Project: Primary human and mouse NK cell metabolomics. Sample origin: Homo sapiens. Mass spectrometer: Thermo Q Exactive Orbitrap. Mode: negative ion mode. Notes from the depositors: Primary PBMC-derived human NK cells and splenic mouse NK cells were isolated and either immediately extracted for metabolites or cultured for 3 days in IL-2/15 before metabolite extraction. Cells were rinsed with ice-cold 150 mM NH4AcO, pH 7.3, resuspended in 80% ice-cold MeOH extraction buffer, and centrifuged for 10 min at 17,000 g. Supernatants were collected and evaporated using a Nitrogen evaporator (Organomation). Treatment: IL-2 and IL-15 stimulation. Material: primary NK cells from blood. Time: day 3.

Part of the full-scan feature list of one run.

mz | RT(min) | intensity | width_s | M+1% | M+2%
132.011 | 3.49 | 2.4e4 | 42 | - | -
409.174 | 3.49 | 2.4e4 | 30 | - | -
256.046 | 3.49 | 2.2e4 | 30 | - | -
155.081 | 3.49 | 2.0e4 | 52 | - | -
236.043 | 3.49 | 1.5e4 | 23 | - | -
259.919 | 3.49 | 1.4e4 | 124 | - | -
173.956 | 3.49 | 1.3e4 | 53 | - | -
266.150 | 3.49 | 1.3e4 | 110 | - | -
491.988 | 3.49 | 1.0e4 | 39 | - | -
199.084 | 3.49 | 9.3e3 | 23 | - | -
269.138 | 3.49 | 9.2e3 | 16 | - | -
155.945 | 3.49 | 7.5e3 | 39 | - | -
215.066 | 3.54 | 1.2e5 | 58 | 10 | -
213.512 | 3.54 | 2.2e4 | 49 | - | -
392.029 | 3.54 | 1.8e4 | 146 | - | -
100.002 | 3.54 | 1.5e4 | 185 | - | -
231.040 | 3.54 | 1.3e4 | 133 | - | -
269.061 | 3.54 | 1.3e4 | 23 | - | -
121.075 | 3.54 | 1.1e4 | 16 | - | -
180.076 | 3.54 | 7.8e3 | 20 | - | -
171.076 | 3.59 | 7.4e4 | 61 | - | -
240.084 | 3.59 | 6.0e4 | 65 | - | -
145.012 | 3.59 | 4.5e4 | 29 | - | -
99.007 | 3.59 | 3.3e4 | 35 | - | -
185.011 | 3.59 | 3.0e4 | 32 | - | -
111.055 | 3.59 | 1.5e4 | 36 | - | -
282.043 | 3.59 | 1.4e4 | 20 | - | -
218.112 | 3.59 | 1.1e4 | 36 | - | -
258.919 | 3.65 | 7.6e4 | 156 | - | -
142.049 | 3.65 | 4.1e4 | 55 | - | -
280.901 | 3.65 | 3.0e4 | 110 | - | -
178.070 | 3.65 | 1.5e4 | 26 | - | -
219.086 | 3.65 | 1.4e4 | 68 | - | -
232.081 | 3.65 | 1.2e4 | 16 | - | -
124.006 | 3.65 | 9.0e3 | 19 | - | -
278.027 | 3.65 | 8.6e3 | 23 | - | -
167.052 | 3.70 | 2.1e4 | 13 | - | -
112.970 | 3.70 | 1.6e4 | 19 | - | -
207.137 | 3.70 | 1.3e4 | 156 | - | -
407.144 | 3.70 | 1.2e4 | 58 | - | -
166.064 | 3.70 | 1.0e4 | 94 | - | -
135.055 | 3.70 | 7.8e3 | 46 | - | -
153.065 | 3.76 | 7.8e4 | 16 | - | -
175.060 | 3.76 | 1.7e4 | 68 | - | -
385.147 | 3.76 | 1.6e4 | 16 | - | -
377.104 | 3.76 | 1.3e4 | 38 | - | -
194.081 | 3.76 | 8.9e3 | 56 | - | -
202.071 | 3.76 | 8.6e3 | 59 | - | -
112.050 | 3.81 | 1.8e5 | 26 | - | -
96.976 | 3.81 | 3.5e4 | 162 | - | -
183.966 | 3.81 | 2.5e4 | 166 | - | -
93.000 | 3.81 | 2.0e4 | 16 | - | -
251.077 | 3.81 | 2.0e4 | 29 | - | -
166.024 | 3.81 | 1.4e4 | 22 | - | -
318.027 | 3.81 | 1.3e4 | 35 | - | -
199.952 | 3.81 | 1.1e4 | 68 | - | -
294.073 | 3.81 | 1.0e4 | 29 | - | -
187.998 | 3.86 | 5.0e4 | 48 | - | -
262.066 | 3.86 | 2.1e4 | 62 | - | -
276.060 | 3.86 | 1.8e4 | 29 | - | -
429.188 | 3.86 | 1.8e4 | 65 | - | -
167.016 | 3.86 | 1.3e4 | 38 | - | -
400.052 | 3.86 | 1.2e4 | 45 | - | -
111.936 | 3.86 | 9.3e3 | 65 | - | -
146.080 | 3.91 | 5.3e4 | 62 | - | -
277.016 | 3.91 | 3.8e4 | 16 | - | -
258.073 | 3.91 | 2.8e4 | 29 | - | -
405.161 | 3.91 | 1.6e4 | 12 | - | -
537.208 | 3.91 | 1.5e4 | 35 | - | -
281.097 | 3.91 | 1.3e4 | 35 | - | -
470.006 | 3.91 | 1.2e4 | 88 | - | -
326.122 | 3.97 | 2.0e5 | 29 | 15 | -
236.091 | 3.97 | 1.2e5 | 29 | 11 | -
111.018 | 3.97 | 1.2e5 | 25 | - | -
279.037 | 3.97 | 1.2e5 | 22 | - | -
243.061 | 3.97 | 8.9e4 | 22 | - | -
88.039 | 3.97 | 6.0e4 | 58 | - | -
249.048 | 3.97 | 5.3e4 | 29 | - | -
322.075 | 3.97 | 4.4e4 | 42 | - | -
281.034 | 3.97 | 4.4e4 | 19 | - | -
148.059 | 3.97 | 4.3e4 | 22 | - | -
166.060 | 3.97 | 3.3e4 | 165 | - | -
393.106 | 3.97 | 3.2e4 | 25 | - | -
408.139 | 3.97 | 3.1e4 | 19 | - | -
167.052 | 3.97 | 2.9e4 | 71 | - | -
174.054 | 3.97 | 2.4e4 | 25 | - | -
254.079 | 3.97 | 2.3e4 | 16 | - | -
144.028 | 3.97 | 2.2e4 | 55 | - | -
120.065 | 3.97 | 1.6e4 | 19 | - | -
259.118 | 3.97 | 1.6e4 | 48 | - | -
181.016 | 3.97 | 1.5e4 | 133 | - | -
106.979 | 3.97 | 1.4e4 | 42 | - | -
164.056 | 3.97 | 1.4e4 | 29 | - | -
278.102 | 3.97 | 1.4e4 | 19 | - | -
199.132 | 3.97 | 1.2e4 | 117 | - | -
97.039 | 3.97 | 9.8e3 | 84 | - | -
222.029 | 4.02 | 1.4e5 | 25 | - | -
246.056 | 4.02 | 1.2e5 | 48 | 8 | 44
134.893 | 4.02 | 9.6e4 | 42 | - | -
164.062 | 4.02 | 9.4e4 | 13 | - | -
375.157 | 4.02 | 6.1e4 | 35 | 17 | -
224.011 | 4.02 | 6.0e4 | 42 | - | -
417.177 | 4.02 | 4.0e4 | 42 | - | -
164.060 | 4.02 | 3.0e4 | 16 | - | -
103.054 | 4.02 | 2.8e4 | 22 | - | -
310.027 | 4.02 | 2.8e4 | 29 | - | -
226.008 | 4.02 | 2.5e4 | 45 | - | -
356.157 | 4.02 | 2.3e4 | 29 | - | -
240.142 | 4.02 | 2.0e4 | 263 | - | -
260.128 | 4.02 | 1.8e4 | 182 | - | -
245.076 | 4.02 | 1.7e4 | 16 | - | -
459.077 | 4.02 | 1.7e4 | 19 | - | -
319.027 | 4.02 | 1.5e4 | 19 | - | -
375.998 | 4.02 | 1.5e4 | 22 | - | -
126.054 | 4.02 | 1.4e4 | 136 | - | -
457.094 | 4.02 | 1.3e4 | 16 | - | -
141.065 | 4.02 | 1.3e4 | 117 | - | -
299.257 | 4.02 | 1.3e4 | 130 | - | -
229.997 | 4.02 | 1.2e4 | 98 | - | -
192.101 | 4.02 | 1.1e4 | 78 | - | -
138.940 | 4.02 | 1.1e4 | 91 | - | -
188.055 | 4.02 | 1.1e4 | 25 | - | -
310.128 | 4.02 | 1.0e4 | 48 | - | -
204.062 | 4.07 | 9.5e4 | 25 | - | -
353.113 | 4.07 | 6.2e4 | 22 | - | -
338.035 | 4.07 | 5.8e4 | 29 | - | -
130.049 | 4.07 | 5.8e4 | 58 | - | -
224.026 | 4.07 | 5.6e4 | 25 | - | -
165.067 | 4.07 | 4.0e4 | 25 | - | -
235.071 | 4.07 | 3.7e4 | 42 | - | -
136.890 | 4.07 | 3.1e4 | 42 | - | -
192.065 | 4.07 | 2.8e4 | 25 | - | -
146.096 | 4.07 | 2.3e4 | 33 | - | -
391.123 | 4.07 | 2.3e4 | 19 | - | -
353.077 | 4.07 | 1.9e4 | 29 | - | -
396.023 | 4.07 | 1.7e4 | 215 | - | -
118.064 | 4.07 | 1.6e4 | 22 | - | -
218.044 | 4.07 | 1.4e4 | 16 | - | -
312.907 | 4.07 | 1.1e4 | 29 | - | -
223.107 | 4.07 | 9.9e3 | 45 | - | -
164.063 | 4.13 | 9.5e4 | 22 | - | -
132.055 | 4.13 | 7.2e4 | 91 | - | -
270.014 | 4.13 | 5.8e4 | 16 | - | -
164.076 | 4.13 | 4.1e4 | 29 | - | -
181.049 | 4.13 | 3.7e4 | 45 | - | -
120.055 | 4.13 | 3.2e4 | 45 | - | -
121.050 | 4.13 | 2.9e4 | 45 | - | -
134.034 | 4.13 | 2.7e4 | 101 | - | -
119.048 | 4.13 | 2.5e4 | 32 | - | -
150.065 | 4.13 | 2.5e4 | 62 | - | -
136.050 | 4.13 | 2.1e4 | 78 | - | -
133.050 | 4.13 | 1.9e4 | 45 | - | -
107.043 | 4.13 | 1.9e4 | 32 | - | -
72.007 | 4.13 | 1.9e4 | 22 | - | -
146.059 | 4.13 | 1.6e4 | 42 | - | -
172.060 | 4.13 | 1.6e4 | 81 | - | -
198.077 | 4.13 | 1.5e4 | 71 | - | -
186.076 | 4.13 | 1.4e4 | 97 | - | -
201.111 | 4.13 | 1.3e4 | 71 | - | -
84.007 | 4.13 | 1.2e4 | 140 | - | -
248.972 | 4.13 | 1.1e4 | 146 | - | -
254.102 | 4.13 | 1.1e4 | 65 | - | -
77.968 | 4.13 | 1.1e4 | 107 | - | -
322.090 | 4.18 | 1.5e5 | 16 | - | -
188.896 | 4.18 | 3.7e4 | 16 | - | -
167.930 | 4.18 | 2.7e4 | 20 | - | -
190.893 | 4.18 | 2.7e4 | 13 | - | -
294.040 | 4.18 | 2.3e4 | 23 | - | -
271.960 | 4.18 | 2.2e4 | 13 | - | -
140.911 | 4.18 | 1.9e4 | 16 | - | -
166.009 | 4.18 | 1.5e4 | 38 | - | -
189.056 | 4.18 | 1.3e4 | 16 | - | -
136.947 | 4.18 | 1.1e4 | 61 | - | -
324.073 | 4.23 | 7.2e4 | 23 | - | -
346.117 | 4.23 | 6.3e4 | 20 | - | -
192.988 | 4.23 | 6.2e4 | 20 | - | -
197.004 | 4.23 | 5.6e4 | 20 | - | -
95.978 | 4.23 | 4.6e4 | 178 | - | -
136.026 | 4.23 | 4.5e4 | 20 | - | -
244.117 | 4.23 | 3.1e4 | 42 | - | -
171.006 | 4.23 | 2.8e4 | 20 | - | -
240.973 | 4.23 | 2.7e4 | 13 | - | -
214.970 | 4.23 | 2.1e4 | 16 | - | -
206.004 | 4.23 | 2.0e4 | 16 | - | -
376.099 | 4.23 | 1.9e4 | 19 | - | -
194.985 | 4.23 | 1.8e4 | 13 | - | -
262.976 | 4.23 | 1.4e4 | 13 | - | -
190.071 | 4.23 | 1.2e4 | 48 | - | -
196.096 | 4.23 | 1.2e4 | 107 | - | -
190.085 | 4.23 | 1.1e4 | 23 | - | -
207.076 | 4.23 | 1.1e4 | 20 | - | -
293.050 | 4.29 | 8.5e4 | 16 | - | -
317.146 | 4.29 | 4.5e4 | 10 | - | -
315.094 | 4.29 | 4.2e4 | 23 | - | -
346.054 | 4.29 | 3.7e4 | 20 | - | -
286.910 | 4.29 | 2.6e4 | 45 | - | -
232.117 | 4.29 | 2.3e4 | 30 | - | -
92.024 | 4.29 | 2.2e4 | 16 | - | -
350.096 | 4.29 | 2.1e4 | 36 | - | -
327.117 | 4.29 | 1.6e4 | 13 | - | -
328.115 | 4.29 | 1.5e4 | 23 | - | -
122.023 | 4.29 | 1.5e4 | 127 | - | -
226.082 | 4.29 | 1.2e4 | 16 | - | -
109.028 | 4.29 | 1.1e4 | 23 | - | -
108.044 | 4.29 | 1.1e4 | 19 | - | -
154.946 | 4.34 | 8.5e4 | 166 | - | -
188.044 | 4.34 | 7.5e4 | 43 | - | -
221.010 | 4.34 | 7.0e4 | 26 | - | -
210.930 | 4.34 | 3.0e4 | 52 | - | -
170.831 | 4.34 | 2.8e4 | 55 | - | -
233.977 | 4.34 | 2.8e4 | 17 | - | -
208.060 | 4.34 | 2.5e4 | 55 | - | -
134.022 | 4.34 | 2.5e4 | 23 | - | -
214.107 | 4.34 | 2.2e4 | 36 | - | -
257.923 | 4.34 | 2.0e4 | 237 | - | -
168.834 | 4.34 | 1.8e4 | 62 | - | -
201.086 | 4.34 | 1.2e4 | 20 | - | -
283.201 | 4.34 | 1.2e4 | 13 | - | -
114.054 | 4.34 | 1.2e4 | 33 | - | -
172.956 | 4.40 | 1.3e5 | 162 | - | -
130.091 | 4.40 | 1.1e5 | 17 | - | -
232.923 | 4.40 | 6.9e4 | 55 | - | -
208.933 | 4.40 | 6.7e4 | 52 | - | -
288.106 | 4.40 | 5.9e4 | 17 | - | -
224.088 | 4.40 | 4.7e4 | 30 | - | -
158.081 | 4.40 | 4.3e4 | 49 | - | -
503.225 | 4.40 | 2.7e4 | 36 | - | -
304.051 | 4.40 | 1.9e4 | 20 | - | -
250.143 | 4.40 | 1.8e4 | 263 | - | -
130.102 | 4.40 | 1.7e4 | 36 | - | -
196.027 | 4.40 | 1.6e4 | 48 | - | -
110.938 | 4.40 | 1.5e4 | 127 | - | -
121.039 | 4.40 | 1.4e4 | 23 | - | -
194.117 | 4.40 | 1.4e4 | 84 | - | -
288.907 | 4.40 | 1.2e4 | 36 | - | -
274.128 | 4.40 | 1.2e4 | 36 | - | -
89.031 | 4.40 | 1.1e4 | 49 | - | -
216.086 | 4.40 | 1.1e4 | 45 | - | -
203.091 | 4.40 | 1.0e4 | 74 | - | -
286.054 | 4.46 | 1.7e5 | 23 | 11 | -
341.173 | 4.46 | 2.9e4 | 29 | - | -
308.036 | 4.46 | 2.8e4 | 20 | - | -
157.060 | 4.46 | 2.7e4 | 68 | - | -
109.940 | 4.46 | 2.4e4 | 169 | - | -
264.072 | 4.46 | 2.2e4 | 17 | - | -
229.081 | 4.46 | 1.8e4 | 49 | - | -
395.088 | 4.46 | 1.2e4 | 26 | - | -
293.995 | 4.46 | 1.1e4 | 29 | - | -
185.091 | 4.51 | 1.6e5 | 13 | - | -
128.028 | 4.51 | 1.2e5 | 29 | - | -
199.071 | 4.51 | 1.1e5 | 65 | 12 | -
270.974 | 4.51 | 8.2e4 | 46 | - | -
178.016 | 4.51 | 8.0e4 | 48 | - | -
283.162 | 4.51 | 7.3e4 | 26 | - | -
128.026 | 4.51 | 5.5e4 | 26 | - | -
443.162 | 4.51 | 3.9e4 | 17 | - | -
130.077 | 4.51 | 3.7e4 | 26 | - | -
461.157 | 4.51 | 1.9e4 | 114 | - | -
188.076 | 4.51 | 1.8e4 | 36 | - | -
276.042 | 4.51 | 1.5e4 | 20 | - | -
325.154 | 4.51 | 1.3e4 | 114 | - | -
89.026 | 4.56 | 9.6e4 | 46 | - | -
160.060 | 4.56 | 7.3e4 | 65 | - | -
130.079 | 4.56 | 7.1e4 | 33 | - | -
114.934 | 4.56 | 2.8e4 | 26 | - | -
197.066 | 4.56 | 2.5e4 | 29 | - | -
172.828 | 4.56 | 1.8e4 | 52 | - | -
130.072 | 4.56 | 1.8e4 | 26 | - | -
74.023 | 4.56 | 1.7e4 | 71 | - | -
99.018 | 4.56 | 1.5e4 | 127 | - | -
197.076 | 4.56 | 1.4e4 | 29 | - | -
130.098 | 4.56 | 1.3e4 | 26 | - | -
194.080 | 4.56 | 1.2e4 | 29 | - | -
115.919 | 4.62 | 4.1e4 | 74 | - | -
303.092 | 4.62 | 3.8e4 | 26 | - | -
128.018 | 4.62 | 2.2e4 | 29 | - | -
272.882 | 4.62 | 2.0e4 | 111 | - | -
372.968 | 4.62 | 1.6e4 | 58 | - | -
343.084 | 4.62 | 1.4e4 | 16 | - | -
342.132 | 4.62 | 1.4e4 | 87 | - | -
254.102 | 4.62 | 1.2e4 | 23 | - | -
128.009 | 4.62 | 1.2e4 | 39 | - | -
190.049 | 4.62 | 1.1e4 | 19 | - | -
381.153 | 4.62 | 1.1e4 | 23 | - | -
199.036 | 4.67 | 1.0e5 | 36 | - | -
89.020 | 4.67 | 9.4e4 | 49 | - | -
320.121 | 4.67 | 5.1e4 | 39 | - | -
116.034 | 4.67 | 4.0e4 | 68 | - | -
184.096 | 4.67 | 2.7e4 | 33 | - | -
212.016 | 4.67 | 2.7e4 | 29 | - | -
318.080 | 4.67 | 2.6e4 | 55 | - | -
379.975 | 4.67 | 2.4e4 | 32 | - | -
292.113 | 4.67 | 2.0e4 | 13 | - | -
303.995 | 4.67 | 1.8e4 | 29 | - | -
97.039 | 4.67 | 1.6e4 | 39 | - | -
307.165 | 4.67 | 1.5e4 | 182 | - | -
353.131 | 4.67 | 1.5e4 | 16 | - | -
239.110 | 4.67 | 1.5e4 | 84 | - | -
133.990 | 4.67 | 1.5e4 | 68 | - | -
166.063 | 4.67 | 1.3e4 | 68 | - | -
506.119 | 4.67 | 1.2e4 | 16 | - | -
144.055 | 4.67 | 1.1e4 | 46 | - | -
204.911 | 4.67 | 9.3e3 | 26 | - | -
301.999 | 4.72 | 1.7e5 | 49 | - | -
192.996 | 4.72 | 3.1e4 | 39 | - | -
409.943 | 4.72 | 3.1e4 | 52 | - | -
288.984 | 4.72 | 2.7e4 | 42 | - | -
248.056 | 4.72 | 2.5e4 | 26 | - | -
115.019 | 4.72 | 2.4e4 | 52 | - | -
363.014 | 4.72 | 2.3e4 | 45 | - | -
349.977 | 4.72 | 2.0e4 | 55 | - | -
302.998 | 4.72 | 1.9e4 | 36 | - | -
156.101 | 4.72 | 1.8e4 | 39 | - | -
315.047 | 4.72 | 1.7e4 | 33 | - | -
445.022 | 4.72 | 1.4e4 | 16 | - | -
240.047 | 4.72 | 1.4e4 | 13 | - | -
145.060 | 4.72 | 1.3e4 | 130 | - | -
122.031 | 4.72 | 1.2e4 | 59 | - | -
125.059 | 4.72 | 1.2e4 | 104 | - | -
130.092 | 4.78 | 1.1e5 | 23 | - | -
255.980 | 4.78 | 8.1e4 | 49 | - | -
339.058 | 4.78 | 7.8e4 | 42 | - | -
130.093 | 4.78 | 3.9e4 | 32 | - | -
379.051 | 4.78 | 3.1e4 | 39 | - | -
329.114 | 4.78 | 2.0e4 | 19 | - | -
215.127 | 4.78 | 1.9e4 | 16 | - | -
271.954 | 4.78 | 1.7e4 | 39 | - | -
209.971 | 4.78 | 1.3e4 | 39 | - | -
223.107 | 4.78 | 1.1e4 | 29 | - | -
139.038 | 4.78 | 1.0e4 | 23 | - | -
177.026 | 4.78 | 9.7e3 | 32 | - | -
125.023 | 4.78 | 9.5e3 | 23 | - | -
317.077 | 4.83 | 2.2e5 | 49 | - | -
267.072 | 4.83 | 2.0e5 | 26 | 11 | -
360.139 | 4.83 | 1.3e5 | 20 | - | -
123.055 | 4.83 | 1.2e5 | 20 | - | -
323.022 | 4.83 | 9.0e4 | 45 | 11 | -
210.037 | 4.83 | 4.1e4 | 52 | - | -
105.044 | 4.83 | 3.2e4 | 94 | - | -
148.050 | 4.83 | 2.5e4 | 101 | - | -
246.004 | 4.83 | 2.4e4 | 32 | - | -
490.082 | 4.83 | 2.2e4 | 39 | - | -
269.978 | 4.83 | 2.0e4 | 49 | - | -
205.982 | 4.83 | 2.0e4 | 45 | - | -
239.001 | 4.83 | 1.9e4 | 32 | - | -
185.153 | 4.83 | 1.9e4 | 269 | - | -
418.096 | 4.83 | 1.9e4 | 20 | - | -
289.054 | 4.83 | 1.7e4 | 16 | - | -
521.070 | 4.83 | 1.4e4 | 26 | - | -
272.011 | 4.83 | 1.2e4 | 35 | - | -
163.038 | 4.83 | 1.1e4 | 94 | - | -
121.039 | 4.83 | 1.0e4 | 39 | - | -
186.044 | 4.89 | 2.2e5 | 29 | - | -
221.011 | 4.89 | 7.4e4 | 13 | - | -
199.008 | 4.89 | 3.5e4 | 42 | - | -
468.100 | 4.89 | 3.4e4 | 39 | - | -
335.070 | 4.89 | 3.0e4 | 20 | - | -
295.972 | 4.89 | 2.7e4 | 42 | - | -
268.042 | 4.89 | 2.0e4 | 48 | - | -
338.995 | 4.89 | 1.6e4 | 32 | - | -
297.151 | 4.89 | 1.1e4 | 23 | - | -
299.066 | 4.94 | 1.5e5 | 23 | 13 | -
157.075 | 4.94 | 4.4e4 | 32 | - | -
317.014 | 4.94 | 2.2e4 | 45 | - | -
188.034 | 4.94 | 1.7e4 | 16 | - | -
474.045 | 4.94 | 1.5e4 | 35 | - | -
335.960 | 4.94 | 1.4e4 | 32 | - | -
560.966 | 4.94 | 1.1e4 | 35 | - | -
344.181 | 4.94 | 1.1e4 | 13 | - | -
321.048 | 4.94 | 1.1e4 | 13 | - | -
226.995 | 5.00 | 2.2e5 | 19 | 6 | 37
219.076 | 5.00 | 1.2e5 | 49 | 12 | -
319.076 | 5.00 | 6.1e4 | 26 | - | -
370.099 | 5.00 | 3.9e4 | 26 | - | -
124.986 | 5.00 | 3.2e4 | 29 | - | -
114.935 | 5.00 | 2.4e4 | 33 | - | -
107.023 | 5.00 | 1.6e4 | 195 | - | -
235.038 | 5.00 | 1.4e4 | 29 | - | -
361.965 | 5.00 | 1.3e4 | 36 | - | -
204.969 | 5.00 | 1.2e4 | 26 | - | -
107.043 | 5.00 | 1.1e4 | 39 | - | -
172.140 | 5.00 | 9.6e3 | 22 | - | -
107.035 | 5.05 | 5.2e4 | 42 | - | -
392.124 | 5.05 | 2.8e4 | 19 | - | -
265.055 | 5.05 | 2.7e4 | 16 | - | -
91.028 | 5.05 | 2.6e4 | 42 | - | -
398.068 | 5.05 | 1.9e4 | 16 | - | -
193.021 | 5.05 | 1.3e4 | 26 | - | -
461.118 | 5.05 | 1.1e4 | 16 | - | -
225.063 | 5.10 | 1.4e5 | 26 | 13 | -
185.992 | 5.10 | 1.4e5 | 58 | - | -
116.049 | 5.10 | 1.2e5 | 23 | - | -
414.168 | 5.10 | 6.9e4 | 23 | - | -
376.086 | 5.10 | 5.3e4 | 19 | - | -
187.989 | 5.10 | 5.2e4 | 62 | - | -
310.095 | 5.10 | 4.9e4 | 23 | - | -
373.149 | 5.10 | 4.3e4 | 22 | - | -
207.974 | 5.10 | 3.2e4 | 59 | - | -
220.063 | 5.10 | 2.8e4 | 16 | - | -
527.110 | 5.10 | 2.1e4 | 13 | - | -
